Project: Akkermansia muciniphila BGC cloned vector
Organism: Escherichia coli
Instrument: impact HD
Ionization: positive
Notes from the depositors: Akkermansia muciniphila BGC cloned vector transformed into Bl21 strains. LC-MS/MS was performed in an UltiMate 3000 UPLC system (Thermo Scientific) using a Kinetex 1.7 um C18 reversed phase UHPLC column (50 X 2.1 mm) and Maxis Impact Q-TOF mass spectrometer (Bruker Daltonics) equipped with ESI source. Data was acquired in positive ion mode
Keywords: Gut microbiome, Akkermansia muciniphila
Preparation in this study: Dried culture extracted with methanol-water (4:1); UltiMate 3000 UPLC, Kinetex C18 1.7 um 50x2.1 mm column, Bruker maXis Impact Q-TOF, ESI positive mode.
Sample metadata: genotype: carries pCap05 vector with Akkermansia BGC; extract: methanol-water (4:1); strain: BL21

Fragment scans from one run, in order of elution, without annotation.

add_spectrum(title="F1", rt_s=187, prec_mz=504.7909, ions=[(70.0668, 15), (86.0978, 5), (101.0711, 4), (133.0623, 4), (169.1328, 5), (197.1284, 13), (198.1263, 5), (213.0872, 21), (215.1415, 4), (226.1181, 25), (227.1218, 4), (229.1552, 30), (230.1136, 100), (231.1165, 13), (249.1590, 5), (325.1876, 10), (339.2030, 20), (340.2008, 5), (371.1910, 5), (438.2682, 10), (468.2455, 25), (469.2473, 7)])

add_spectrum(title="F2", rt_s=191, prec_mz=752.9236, ions=[(215.1393, 100), (216.1427, 12), (226.1196, 20), (229.1555, 16), (316.1859, 21), (340.1630, 28), (344.1826, 26), (425.2510, 10), (453.2470, 42), (454.2483, 9), (522.2645, 8), (530.2963, 9), (537.3069, 11), (540.2761, 10), (588.3057, 13), (635.3522, 20), (636.3459, 12), (638.3522, 28), (639.3491, 8), (653.3623, 52), (654.3640, 16), (751.3665, 8)])

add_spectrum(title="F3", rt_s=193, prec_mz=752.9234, ions=[(215.1393, 100), (216.1419, 11), (226.1180, 21), (229.1558, 12), (230.1113, 9), (316.1861, 15), (340.1599, 39), (344.1816, 11), (425.2509, 10), (453.2459, 37), (454.2466, 7), (489.2401, 6), (522.2663, 7), (537.3001, 6), (540.2740, 15), (620.3477, 8), (635.3515, 17), (636.3375, 11), (638.3558, 22), (639.3484, 10), (653.3633, 43), (654.3625, 15)])

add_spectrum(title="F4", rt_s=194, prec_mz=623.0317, ions=[(229.1553, 7), (286.1762, 4), (289.9432, 5), (291.9385, 4), (331.9542, 9), (351.9608, 7), (383.2310, 5), (393.9709, 18), (413.9775, 11), (415.9722, 12), (455.9872, 18), (457.9867, 6), (475.9921, 22), (477.9893, 34), (540.0064, 87), (541.0092, 11), (558.0162, 31), (559.0186, 4), (623.0317, 100)])

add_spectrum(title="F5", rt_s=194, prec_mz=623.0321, ions=[(229.1550, 6), (269.9354, 5), (289.9454, 5), (329.9578, 4), (331.9526, 9), (351.9609, 7), (353.9537, 4), (373.9655, 4), (383.2324, 4), (393.9724, 16), (413.9779, 11), (415.9721, 10), (455.9877, 19), (457.9827, 5), (475.9933, 17), (477.9895, 33), (478.9864, 4), (540.0060, 77), (541.0079, 10), (558.0164, 29), (559.0186, 5), (623.0319, 100)])

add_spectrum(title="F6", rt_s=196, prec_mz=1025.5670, ions=[(245.1144, 5), (342.1812, 9), (355.1608, 4), (373.1718, 5), (427.2710, 3), (455.2646, 10), (456.2678, 3), (472.2910, 4), (486.2711, 4), (555.3300, 4), (583.3243, 33), (584.3264, 12), (653.4017, 9), (654.4026, 3), (682.3901, 4), (781.4618, 40), (782.4646, 19), (783.4663, 5), (827.4294, 100), (828.4335, 47), (829.4365, 12), (1025.5674, 44)])

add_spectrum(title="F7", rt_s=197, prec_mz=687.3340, ions=[(70.0669, 13), (183.1492, 6), (185.0927, 7), (212.1037, 16), (215.1402, 5), (217.0805, 17), (217.1326, 7), (229.1553, 100), (230.1109, 6), (230.1577, 8), (244.1271, 7), (288.1202, 6), (309.1450, 6), (440.2511, 24), (441.2571, 7), (516.2124, 6), (534.2214, 17), (587.8215, 10), (588.3171, 10), (588.8214, 5), (647.3008, 9), (685.3704, 9)])

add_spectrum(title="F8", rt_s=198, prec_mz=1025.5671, ions=[(245.1134, 6), (342.1812, 11), (355.1604, 4), (373.1725, 6), (455.2657, 12), (456.2710, 4), (472.2968, 4), (486.2663, 4), (554.3309, 3), (555.3329, 4), (583.3220, 38), (584.3283, 12), (653.3993, 9), (654.4068, 4), (682.3962, 8), (781.4624, 40), (782.4620, 18), (827.4290, 100), (828.4318, 43), (829.4391, 14), (830.4351, 3), (1025.5663, 48)])

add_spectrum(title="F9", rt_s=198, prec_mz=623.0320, ions=[(287.9474, 4), (289.9417, 5), (331.9531, 9), (351.9593, 6), (373.9648, 4), (393.9703, 17), (395.9623, 4), (413.9757, 10), (415.9741, 11), (455.9870, 18), (457.9835, 5), (475.9938, 17), (477.9900, 33), (540.0053, 83), (541.0074, 8), (558.0157, 26), (559.0209, 4), (623.0322, 100)])

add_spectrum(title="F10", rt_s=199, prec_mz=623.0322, ions=[(287.9474, 4), (289.9434, 6), (290.9273, 4), (291.9405, 4), (329.9581, 4), (331.9536, 11), (351.9607, 6), (353.9541, 4), (373.9641, 4), (393.9705, 20), (395.9667, 4), (413.9780, 13), (415.9721, 10), (455.9884, 16), (457.9823, 5), (475.9931, 19), (477.9898, 31), (478.9929, 4), (540.0057, 85), (541.0074, 10), (558.0165, 29), (623.0323, 100)])

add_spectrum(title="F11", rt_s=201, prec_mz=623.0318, ions=[(289.9449, 6), (290.9279, 4), (291.9417, 3), (331.9539, 10), (351.9582, 8), (373.9626, 3), (393.9719, 17), (413.9773, 11), (415.9729, 12), (455.9874, 17), (457.9849, 4), (475.9933, 17), (477.9897, 30), (478.9879, 4), (540.0061, 85), (541.0073, 9), (558.0176, 28), (623.0338, 100)])

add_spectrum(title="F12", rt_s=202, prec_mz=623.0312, ions=[(287.9480, 5), (289.9427, 6), (291.9387, 4), (329.9575, 4), (331.9539, 11), (351.9612, 8), (353.9556, 4), (373.9662, 4), (393.9700, 22), (413.9760, 14), (415.9733, 12), (455.9860, 19), (457.9823, 5), (475.9930, 21), (477.9899, 36), (478.9902, 5), (540.0062, 88), (541.0089, 11), (558.0157, 31), (623.0314, 100)])

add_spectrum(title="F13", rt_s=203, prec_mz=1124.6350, ions=[(342.1811, 8), (344.1817, 10), (454.2300, 5), (455.2660, 10), (456.2690, 4), (472.2409, 10), (472.2916, 4), (555.3285, 4), (583.3231, 36), (584.3273, 13), (585.3299, 4), (653.4023, 9), (654.4025, 4), (682.3905, 6), (781.4611, 51), (782.4645, 24), (783.4664, 5), (926.4983, 100), (927.5023, 51), (928.5036, 16), (929.5104, 4), (1124.6355, 63)])

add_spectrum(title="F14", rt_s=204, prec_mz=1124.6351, ions=[(342.1817, 11), (344.1816, 10), (454.2317, 4), (455.2647, 11), (456.2685, 4), (472.2394, 9), (472.2898, 5), (555.3311, 4), (583.3235, 44), (584.3263, 16), (585.3275, 4), (653.4023, 9), (654.4017, 4), (682.3926, 5), (781.4604, 53), (782.4628, 23), (783.4650, 5), (926.4975, 100), (927.5006, 51), (928.5023, 15), (929.5052, 3), (1124.6350, 59)])

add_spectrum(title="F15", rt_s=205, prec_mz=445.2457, ions=[(70.0664, 19), (72.0819, 7), (127.0861, 11), (136.0756, 100), (137.0787, 11), (155.0811, 27), (183.1489, 6), (217.1338, 43), (218.1362, 8), (229.1549, 79), (230.1578, 10), (235.1443, 56), (236.1472, 7), (245.1287, 35), (263.1387, 13), (286.1773, 28), (302.1499, 6), (337.2271, 7), (371.2088, 7), (383.2295, 33), (384.2321, 10), (399.2036, 29)])

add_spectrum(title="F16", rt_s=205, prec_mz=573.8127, ions=[(70.0663, 18), (72.0821, 11), (116.0719, 7), (155.0801, 7), (169.1352, 6), (171.1496, 55), (198.0893, 13), (199.1462, 17), (217.1310, 10), (229.1547, 31), (230.1130, 6), (245.1282, 10), (248.1468, 6), (344.1806, 7), (425.2118, 7), (426.2167, 34), (426.7199, 12), (427.2211, 8), (455.2711, 6), (474.7443, 100), (475.2459, 56), (475.7451, 16)])

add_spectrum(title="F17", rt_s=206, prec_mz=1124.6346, ions=[(199.1438, 3), (342.1804, 10), (344.1812, 10), (454.2310, 5), (455.2652, 12), (472.2423, 11), (472.2914, 4), (486.2683, 5), (555.3300, 4), (583.3240, 40), (584.3270, 16), (585.3231, 4), (653.3976, 7), (654.4084, 4), (682.3908, 6), (781.4594, 48), (782.4655, 22), (783.4699, 5), (926.4989, 100), (927.5029, 48), (928.5023, 16), (1124.6346, 47)])

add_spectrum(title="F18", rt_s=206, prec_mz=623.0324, ions=[(269.9388, 4), (289.9419, 7), (331.9533, 7), (351.9610, 7), (353.9572, 4), (393.9706, 18), (413.9761, 10), (415.9727, 8), (455.9875, 14), (457.9821, 4), (475.9933, 17), (477.9885, 33), (540.0060, 77), (541.0109, 10), (558.0171, 26), (559.0218, 4), (623.0316, 100)])

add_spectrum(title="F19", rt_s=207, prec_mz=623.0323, ions=[(269.9380, 6), (287.9459, 5), (289.9435, 7), (290.9286, 4), (329.9554, 4), (331.9538, 10), (351.9593, 7), (353.9550, 5), (373.9665, 4), (393.9702, 21), (395.9655, 4), (413.9774, 14), (415.9719, 12), (455.9863, 17), (457.9822, 6), (475.9924, 19), (477.9890, 32), (478.9868, 5), (540.0054, 86), (541.0086, 11), (558.0150, 29), (623.0323, 100)])

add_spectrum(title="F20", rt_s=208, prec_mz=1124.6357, ions=[(120.0814, 7), (342.1801, 10), (344.1793, 10), (365.2210, 6), (440.2482, 8), (454.2307, 7), (455.2610, 18), (472.2421, 9), (583.3235, 36), (584.3263, 13), (585.3191, 10), (653.3987, 15), (682.3948, 9), (753.4606, 8), (781.4606, 58), (782.4563, 26), (783.4575, 9), (926.4999, 100), (927.5020, 68), (928.4930, 15), (929.5263, 6), (1124.6415, 53)])

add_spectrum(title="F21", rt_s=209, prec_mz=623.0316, ions=[(269.9381, 4), (289.9452, 6), (291.9379, 4), (331.9536, 11), (351.9593, 7), (393.9693, 18), (413.9763, 12), (415.9744, 11), (455.9873, 18), (457.9854, 5), (475.9932, 20), (477.9914, 32), (478.9873, 5), (540.0057, 90), (541.0110, 10), (558.0166, 31), (559.0196, 4), (623.0323, 100)])

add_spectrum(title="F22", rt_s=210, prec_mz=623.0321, ions=[(269.9375, 4), (289.9444, 6), (290.9276, 4), (311.9462, 3), (331.9542, 10), (333.9491, 3), (351.9594, 6), (353.9554, 4), (373.9669, 4), (393.9700, 18), (395.9662, 4), (413.9777, 12), (415.9726, 12), (455.9870, 16), (457.9844, 5), (475.9936, 18), (477.9902, 30), (478.9860, 4), (540.0058, 85), (541.0085, 10), (558.0160, 31), (623.0314, 100)])

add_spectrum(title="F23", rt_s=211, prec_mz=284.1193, ions=[(109.0639, 5), (131.0011, 11), (149.0139, 11), (212.0101, 5), (284.1189, 100)])

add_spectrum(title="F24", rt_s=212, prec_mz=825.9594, ions=[(197.1272, 18), (199.1099, 12), (227.1034, 32), (230.1156, 28), (244.1285, 22), (245.1240, 10), (247.1290, 9), (296.1955, 17), (331.1634, 23), (342.1825, 13), (344.1814, 100), (345.1861, 19), (395.2648, 15), (583.3231, 47), (584.3273, 18), (608.3410, 11), (626.3491, 18), (682.3964, 12), (707.4070, 28), (708.4048, 17), (725.4199, 47), (726.4227, 25)])

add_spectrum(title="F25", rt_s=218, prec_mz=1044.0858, ions=[(200.1421, 6), (245.1141, 100), (246.1155, 16), (355.1632, 4), (356.1522, 3), (373.1711, 7), (455.2652, 11), (472.2928, 5), (486.2602, 4), (555.3282, 4), (583.3219, 34), (584.3295, 11), (585.3272, 4), (638.3442, 4), (682.4006, 6), (827.4294, 50), (828.4272, 18), (865.4788, 11), (926.4956, 3), (933.5544, 3), (1032.6045, 10), (1033.6090, 3)])

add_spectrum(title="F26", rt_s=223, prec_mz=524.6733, ions=[(106.0654, 30), (114.0381, 21), (116.0708, 3), (160.0433, 100), (161.0453, 9), (162.0378, 5), (163.0875, 3), (173.0724, 3), (174.0544, 8), (189.0705, 3), (191.0812, 3), (192.0480, 5), (201.0652, 9), (208.1087, 4), (259.0725, 7), (279.1129, 4), (296.1390, 3), (333.0915, 31), (334.0932, 4), (336.1385, 6), (350.1177, 6), (381.1570, 3)])

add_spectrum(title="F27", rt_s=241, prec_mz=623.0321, ions=[(289.9445, 5), (290.9263, 4), (291.9362, 4), (331.9536, 9), (351.9595, 6), (393.9702, 18), (395.9665, 3), (413.9771, 13), (415.9713, 11), (455.9879, 14), (457.9822, 6), (475.9928, 16), (477.9896, 28), (478.9889, 3), (540.0059, 82), (541.0092, 12), (558.0165, 29), (559.0173, 4), (623.0322, 100)])

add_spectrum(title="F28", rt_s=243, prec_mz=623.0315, ions=[(269.9391, 5), (287.9477, 5), (289.9437, 6), (329.9583, 4), (331.9521, 10), (351.9600, 7), (352.9470, 4), (353.9525, 5), (373.9630, 5), (393.9708, 21), (413.9772, 14), (415.9727, 14), (455.9871, 17), (457.9837, 5), (475.9945, 21), (477.9893, 33), (478.9901, 5), (540.0060, 82), (541.0079, 12), (558.0155, 30), (559.0177, 4), (623.0316, 100)])

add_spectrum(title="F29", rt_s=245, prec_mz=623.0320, ions=[(125.9911, 4), (289.9424, 5), (290.9272, 4), (291.9389, 4), (329.9540, 4), (331.9534, 10), (351.9608, 8), (353.9551, 4), (373.9635, 4), (393.9698, 21), (413.9759, 12), (415.9727, 11), (455.9869, 16), (457.9827, 5), (475.9929, 21), (477.9889, 38), (478.9914, 4), (540.0055, 88), (541.0082, 9), (558.0164, 29), (559.0189, 4), (623.0318, 100)])

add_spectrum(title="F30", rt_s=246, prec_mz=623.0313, ions=[(269.9351, 4), (287.9478, 4), (289.9437, 5), (290.9311, 4), (291.9409, 4), (311.9488, 4), (331.9551, 9), (351.9608, 7), (353.9549, 5), (373.9651, 4), (393.9719, 19), (413.9770, 12), (415.9719, 11), (455.9877, 17), (457.9843, 6), (475.9942, 18), (477.9898, 35), (540.0057, 89), (541.0062, 10), (558.0158, 28), (559.0193, 4), (623.0322, 100)])

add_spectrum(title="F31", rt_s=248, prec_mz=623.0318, ions=[(125.9914, 4), (289.9433, 6), (290.9313, 4), (331.9531, 9), (333.9485, 4), (351.9585, 8), (353.9576, 5), (373.9650, 4), (391.9720, 4), (393.9700, 17), (413.9787, 16), (415.9723, 13), (455.9869, 16), (457.9839, 6), (475.9930, 21), (477.9894, 34), (478.9872, 4), (540.0061, 84), (541.0079, 10), (558.0166, 31), (559.0189, 5), (623.0317, 100)])

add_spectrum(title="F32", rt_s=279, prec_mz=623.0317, ions=[(289.9432, 6), (291.9375, 4), (311.9469, 4), (329.9547, 4), (331.9546, 11), (351.9613, 7), (353.9540, 4), (393.9720, 18), (395.9668, 4), (413.9768, 13), (415.9728, 11), (455.9867, 18), (457.9861, 4), (475.9938, 17), (477.9901, 34), (540.0062, 87), (541.0095, 11), (558.0154, 29), (623.0314, 100)])

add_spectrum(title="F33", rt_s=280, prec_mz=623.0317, ions=[(125.9911, 4), (287.9498, 4), (289.9444, 5), (290.9274, 5), (291.9384, 4), (309.9513, 4), (331.9545, 12), (351.9592, 8), (393.9706, 20), (395.9673, 4), (413.9778, 13), (415.9711, 13), (455.9860, 18), (457.9855, 6), (475.9953, 19), (477.9893, 36), (540.0057, 91), (541.0089, 11), (558.0172, 31), (559.0191, 5), (623.0316, 100)])

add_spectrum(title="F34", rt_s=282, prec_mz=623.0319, ions=[(269.9366, 4), (289.9446, 8), (290.9273, 4), (331.9542, 9), (351.9600, 7), (353.9577, 4), (393.9713, 19), (395.9666, 4), (413.9761, 12), (415.9724, 11), (455.9878, 18), (457.9828, 5), (475.9921, 18), (477.9900, 33), (540.0064, 90), (541.0067, 14), (558.0156, 31), (559.0208, 4), (623.0319, 100)])

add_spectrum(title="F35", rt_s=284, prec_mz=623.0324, ions=[(125.9916, 4), (269.9360, 4), (289.9448, 4), (311.9463, 4), (331.9541, 9), (351.9597, 9), (353.9557, 5), (393.9699, 19), (395.9684, 4), (413.9766, 12), (415.9726, 12), (455.9868, 17), (457.9835, 5), (475.9947, 20), (477.9903, 30), (478.9886, 4), (540.0072, 90), (541.0087, 8), (558.0167, 27), (623.0315, 100)])

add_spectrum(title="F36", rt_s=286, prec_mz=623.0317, ions=[(269.9388, 4), (287.9474, 4), (289.9424, 4), (331.9526, 10), (351.9591, 7), (353.9561, 5), (393.9723, 14), (413.9768, 12), (415.9739, 13), (455.9879, 18), (457.9842, 6), (475.9938, 17), (477.9896, 30), (540.0061, 86), (541.0096, 10), (558.0172, 27), (623.0309, 100)])

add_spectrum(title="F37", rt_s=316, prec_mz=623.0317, ions=[(287.9462, 4), (289.9434, 5), (331.9559, 10), (351.9597, 7), (353.9576, 4), (393.9711, 18), (413.9780, 16), (415.9744, 12), (455.9872, 17), (457.9831, 5), (475.9945, 20), (477.9892, 34), (478.9882, 4), (540.0066, 92), (541.0088, 11), (558.0172, 35), (623.0327, 100)])

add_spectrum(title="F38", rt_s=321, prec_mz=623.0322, ions=[(289.9430, 7), (290.9288, 4), (329.9560, 4), (331.9537, 10), (351.9615, 7), (353.9535, 5), (391.9725, 4), (393.9727, 19), (413.9778, 13), (415.9716, 16), (455.9872, 15), (457.9839, 5), (475.9937, 19), (477.9884, 34), (478.9851, 6), (540.0056, 88), (541.0071, 10), (558.0162, 32), (623.0314, 100)])

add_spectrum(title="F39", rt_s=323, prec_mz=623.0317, ions=[(125.9916, 4), (269.9355, 4), (287.9460, 4), (289.9427, 6), (331.9547, 10), (351.9607, 7), (373.9659, 4), (393.9711, 18), (413.9764, 12), (415.9714, 11), (455.9870, 18), (457.9847, 6), (475.9939, 18), (477.9897, 33), (478.9898, 4), (540.0052, 90), (541.0095, 8), (558.0146, 28), (559.0202, 4), (623.0325, 100)])

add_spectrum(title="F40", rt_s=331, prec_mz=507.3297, ions=[(339.2941, 16), (381.1896, 4), (423.1817, 6), (507.3302, 100)])

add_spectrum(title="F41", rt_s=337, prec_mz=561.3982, ions=[(559.1459, 22), (561.3964, 100)])

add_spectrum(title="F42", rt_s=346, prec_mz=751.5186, ions=[(265.2484, 3), (577.5152, 14), (578.5225, 8), (751.5193, 100)])

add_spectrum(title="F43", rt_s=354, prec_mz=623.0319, ions=[(269.9385, 4), (287.9474, 4), (289.9441, 5), (331.9525, 12), (351.9624, 8), (353.9554, 4), (373.9662, 4), (393.9721, 16), (395.9648, 4), (413.9773, 12), (415.9718, 11), (455.9892, 14), (457.9815, 4), (475.9924, 21), (477.9885, 37), (478.9855, 4), (540.0060, 89), (541.0106, 10), (558.0170, 33), (559.0190, 4), (623.0330, 100)])

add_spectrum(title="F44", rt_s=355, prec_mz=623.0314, ions=[(125.9910, 4), (269.9371, 4), (287.9470, 4), (289.9429, 5), (290.9262, 4), (291.9389, 4), (329.9582, 5), (331.9532, 9), (333.9494, 4), (351.9593, 8), (353.9545, 4), (393.9708, 19), (413.9770, 13), (415.9731, 15), (455.9875, 19), (457.9815, 5), (475.9922, 19), (477.9893, 35), (540.0056, 90), (541.0091, 10), (558.0164, 34), (623.0325, 100)])

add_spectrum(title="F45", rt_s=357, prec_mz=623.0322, ions=[(269.9358, 4), (289.9439, 6), (329.9591, 3), (331.9543, 8), (333.9470, 4), (351.9594, 5), (353.9568, 4), (393.9710, 15), (413.9761, 9), (415.9709, 9), (455.9883, 17), (457.9834, 6), (475.9930, 18), (477.9890, 31), (540.0060, 84), (541.0099, 13), (558.0175, 28), (623.0320, 100)])

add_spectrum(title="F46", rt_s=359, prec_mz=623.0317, ions=[(287.9486, 4), (289.9431, 5), (309.9514, 4), (331.9540, 11), (351.9610, 8), (393.9698, 18), (413.9763, 10), (415.9720, 15), (455.9878, 15), (457.9824, 5), (475.9937, 17), (477.9893, 34), (540.0060, 86), (541.0082, 10), (558.0165, 27), (559.0209, 4), (623.0319, 100)])

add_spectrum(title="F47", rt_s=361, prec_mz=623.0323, ions=[(289.9434, 7), (290.9278, 3), (311.9477, 3), (329.9572, 4), (331.9541, 11), (349.9642, 3), (351.9601, 6), (353.9554, 4), (393.9713, 16), (395.9659, 4), (413.9761, 10), (415.9718, 12), (455.9871, 18), (457.9835, 5), (475.9940, 15), (477.9894, 29), (478.9871, 4), (540.0050, 75), (541.0094, 9), (558.0173, 25), (623.0314, 100)])

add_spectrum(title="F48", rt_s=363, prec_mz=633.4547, ions=[(495.4071, 3), (633.4555, 100)])

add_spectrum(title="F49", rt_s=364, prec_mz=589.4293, ions=[(589.4277, 100)])

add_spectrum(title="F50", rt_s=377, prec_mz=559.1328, ions=[(223.0630, 8), (224.0667, 3), (225.0616, 5), (226.0489, 3), (227.0374, 2), (283.0513, 2), (287.0063, 4), (299.0585, 4), (300.0601, 2), (301.0601, 6), (302.0637, 2), (355.0703, 2), (356.0757, 3), (357.0688, 14), (358.0738, 5), (373.0960, 2), (559.1310, 100)])

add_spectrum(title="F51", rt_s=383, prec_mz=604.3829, ions=[(377.1919, 4), (465.3919, 6), (546.2988, 8), (548.3161, 10), (602.3658, 100), (604.3816, 100)])

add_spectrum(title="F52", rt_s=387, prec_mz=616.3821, ions=[(486.2519, 1), (504.2622, 1), (535.3247, 1), (540.0064, 2), (558.0159, 1), (560.3207, 11), (561.3225, 2), (562.3309, 2), (616.3828, 100)])

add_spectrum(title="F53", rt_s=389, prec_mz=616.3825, ions=[(477.9828, 4), (540.0073, 6), (560.3207, 8), (616.3835, 100)])

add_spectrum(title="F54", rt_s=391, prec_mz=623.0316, ions=[(269.9365, 4), (289.9427, 7), (290.9257, 5), (291.9390, 5), (329.9583, 5), (331.9531, 12), (351.9596, 10), (353.9571, 5), (373.9613, 5), (393.9708, 22), (413.9761, 16), (415.9720, 14), (455.9879, 19), (457.9826, 7), (475.9916, 21), (477.9896, 38), (478.9923, 4), (540.0056, 93), (541.0083, 11), (558.0164, 30), (559.0184, 4), (623.0314, 100)])

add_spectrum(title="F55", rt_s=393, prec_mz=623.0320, ions=[(289.9425, 6), (290.9305, 4), (291.9378, 4), (331.9525, 11), (351.9615, 8), (353.9524, 4), (373.9649, 4), (393.9706, 17), (413.9767, 14), (415.9737, 13), (455.9908, 16), (457.9808, 5), (475.9938, 21), (477.9892, 32), (540.0058, 85), (541.0074, 11), (558.0160, 27), (559.0214, 4), (623.0322, 100)])

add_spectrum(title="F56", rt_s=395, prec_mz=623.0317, ions=[(289.9438, 5), (291.9395, 4), (331.9527, 10), (333.9495, 4), (351.9600, 8), (353.9558, 5), (371.9674, 4), (391.9743, 4), (393.9698, 18), (413.9765, 12), (415.9718, 13), (455.9882, 19), (457.9833, 5), (475.9922, 18), (477.9902, 34), (478.9867, 5), (540.0058, 86), (541.0096, 11), (558.0166, 29), (559.0204, 4), (602.0222, 4), (623.0323, 100)])

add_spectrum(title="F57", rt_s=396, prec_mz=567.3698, ions=[(102.9865, 6), (120.9962, 8), (277.1762, 100), (278.1833, 20), (284.2968, 6), (327.1599, 61), (328.1653, 8), (329.1532, 5), (329.1791, 7), (567.3688, 12)])

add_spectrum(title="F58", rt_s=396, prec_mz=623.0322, ions=[(247.9331, 4), (287.9476, 4), (289.9426, 6), (291.9402, 4), (311.9492, 4), (329.9577, 5), (331.9526, 10), (351.9595, 9), (373.9640, 4), (393.9705, 20), (411.9788, 4), (413.9763, 14), (415.9748, 10), (455.9865, 20), (457.9827, 6), (475.9916, 23), (477.9900, 36), (540.0054, 92), (541.0095, 10), (558.0150, 28), (559.0194, 4), (623.0321, 100)])

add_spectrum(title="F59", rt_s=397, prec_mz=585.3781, ions=[(184.8886, 5), (583.3664, 62), (585.3783, 100)])

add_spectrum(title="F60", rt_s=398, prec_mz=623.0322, ions=[(289.9447, 5), (331.9537, 9), (333.9511, 4), (351.9584, 7), (353.9574, 5), (393.9713, 17), (413.9760, 12), (415.9727, 10), (455.9875, 17), (457.9817, 5), (475.9926, 15), (477.9888, 31), (478.9909, 4), (540.0054, 75), (541.0084, 9), (558.0159, 31), (623.0316, 100)])

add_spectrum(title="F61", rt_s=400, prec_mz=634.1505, ions=[(223.0656, 14), (225.0651, 6), (286.0117, 6), (287.0101, 7), (288.0134, 6), (300.0624, 9), (301.0637, 11), (355.0702, 8), (356.0708, 8), (357.0687, 12), (358.0685, 10), (359.0668, 9), (361.0266, 6), (634.1516, 100)])

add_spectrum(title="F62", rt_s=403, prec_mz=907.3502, ions=[(515.2004, 1), (886.3649, 1), (887.3998, 1), (907.3501, 100)])

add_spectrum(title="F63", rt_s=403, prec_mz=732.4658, ions=[(251.1997, 1), (563.5062, 6), (564.5058, 1), (573.4880, 1), (589.4821, 1), (590.5123, 1), (591.5344, 3), (674.3832, 4), (675.4003, 1), (676.4059, 7), (677.4008, 3), (730.4520, 44), (732.4649, 100)])
